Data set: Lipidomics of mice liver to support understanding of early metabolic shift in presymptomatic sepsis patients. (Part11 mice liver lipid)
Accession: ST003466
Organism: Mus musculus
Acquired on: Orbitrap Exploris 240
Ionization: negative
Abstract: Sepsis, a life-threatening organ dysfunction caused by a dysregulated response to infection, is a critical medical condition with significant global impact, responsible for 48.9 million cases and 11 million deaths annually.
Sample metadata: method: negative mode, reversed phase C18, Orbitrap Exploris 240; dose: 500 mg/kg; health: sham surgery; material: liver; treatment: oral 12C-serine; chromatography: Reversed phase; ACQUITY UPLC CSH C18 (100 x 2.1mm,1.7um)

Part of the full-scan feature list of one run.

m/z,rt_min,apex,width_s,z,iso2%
764.550,4.11,1.2e5,5,1,-
818.066,4.11,1.1e5,5,1,71
810.033,4.11,8.7e4,5,-,-
748.052,4.14,1.7e5,4,1,101
200.859,4.14,1.3e5,3,-,-
255.822,4.14,1.1e5,57,-,-
758.081,4.14,9.5e4,3,1,84
711.161,4.14,6.8e4,4,1,55
200.859,4.21,9.1e4,3,-,-
604.461,4.23,1.5e5,4,-,-
793.502,4.27,1.3e5,5,1,17
867.516,4.32,1.6e5,4,1,16
843.517,4.32,9.7e4,4,1,-
671.099,4.33,2.2e5,7,1,54
616.462,4.33,7.8e4,5,1,-
819.517,4.34,7.1e4,4,1,-
803.104,4.37,9.7e4,5,-,-
905.113,4.38,3.6e5,7,1,67
916.007,4.38,1.4e5,7,1,60
914.009,4.38,1.2e5,7,1,-
804.105,4.38,8.2e4,5,1,-
877.117,4.38,7.3e4,5,1,65
831.113,4.39,1.4e5,7,-,-
832.114,4.39,1.4e5,5,1,38
228.846,4.40,6.7e4,21,-,-
769.502,4.41,3.0e5,5,1,16
801.141,4.41,7.7e4,10,-,-
201.071,4.41,6.8e4,9,-,-
813.974,4.41,6.8e4,5,1,-
805.078,4.42,1.0e5,4,1,57
855.502,4.42,9.5e4,5,1,-
826.002,4.42,7.0e4,4,-,-
774.021,4.43,4.2e5,4,1,69
815.972,4.43,1.0e5,5,1,37
788.074,4.43,9.7e4,5,1,66
784.049,4.43,9.4e4,5,1,-
824.003,4.43,7.3e4,4,-,-
825.004,4.43,7.2e4,3,-,-
767.988,4.44,3.5e5,5,1,21
755.961,4.44,2.8e5,3,1,62
207.837,4.44,2.6e5,43,-,-
205.840,4.44,2.4e5,40,-,-
753.964,4.44,2.4e5,5,1,-
215.868,4.44,1.7e5,55,-,-
695.130,4.44,1.4e5,5,1,43
200.859,4.44,1.3e5,5,-,-
229.920,4.44,1.0e5,20,-,-
769.148,4.44,1.0e5,5,1,-
209.834,4.48,7.3e4,42,-,-
574.451,4.49,2.2e5,5,1,-
346.177,4.49,1.0e5,5,-,-
257.819,4.54,1.2e5,58,-,-
831.502,4.55,7.2e4,5,1,-
829.133,4.61,8.0e4,7,-,-
830.135,4.61,7.0e4,6,-,-
618.477,4.63,1.9e5,5,1,9
574.451,4.63,1.2e5,5,1,-
881.518,4.66,2.5e5,5,1,-
695.130,4.69,8.3e4,3,-,-
235.926,4.70,3.1e5,3,-,-
239.949,4.70,1.3e5,2,-,-
212.911,4.70,1.1e5,2,-,-
887.135,4.72,3.1e5,6,1,-
378.918,4.72,2.7e5,145,-,-
941.146,4.72,2.7e5,8,-,-
508.876,4.72,2.4e5,149,-,-
296.882,4.72,8.4e4,4,-,-
905.062,4.73,4.0e5,7,-,-
944.064,4.73,3.1e5,5,1,33
886.133,4.73,2.9e5,7,-,-
872.544,4.73,2.7e5,10,1,-
921.030,4.73,2.4e5,7,-,-
908.060,4.73,2.4e5,6,-,-
915.089,4.73,1.7e5,5,-,-
226.966,4.73,1.5e5,12,-,-
889.051,4.73,1.4e5,7,-,-
368.889,4.73,9.9e4,29,-,-
916.181,4.73,9.8e4,6,-,-
378.858,4.73,9.4e4,9,-,-
847.161,4.74,4.0e5,5,1,49
942.070,4.74,3.7e5,3,-,-
225.025,4.74,3.1e5,4,-,-
922.027,4.74,2.9e5,7,1,50
918.032,4.74,2.8e5,6,1,-
203.074,4.74,2.7e5,5,-,-
871.184,4.74,2.5e5,4,1,-
880.059,4.74,2.2e5,6,-,-
683.437,4.74,2.0e5,5,-,-
928.070,4.74,1.9e5,5,1,45
638.834,4.74,1.9e5,9,-,-
927.139,4.74,1.6e5,5,-,-
917.085,4.74,1.4e5,6,1,-
706.821,4.74,1.2e5,9,-,-
305.917,4.74,8.7e4,6,-,-
582.880,4.74,8.5e4,7,-,-
265.148,4.74,8.3e4,7,-,-
201.071,4.75,2.9e5,5,-,-
931.075,4.75,1.6e5,5,-,-
890.173,4.75,1.6e5,3,1,-
889.174,4.75,1.6e5,5,-,-
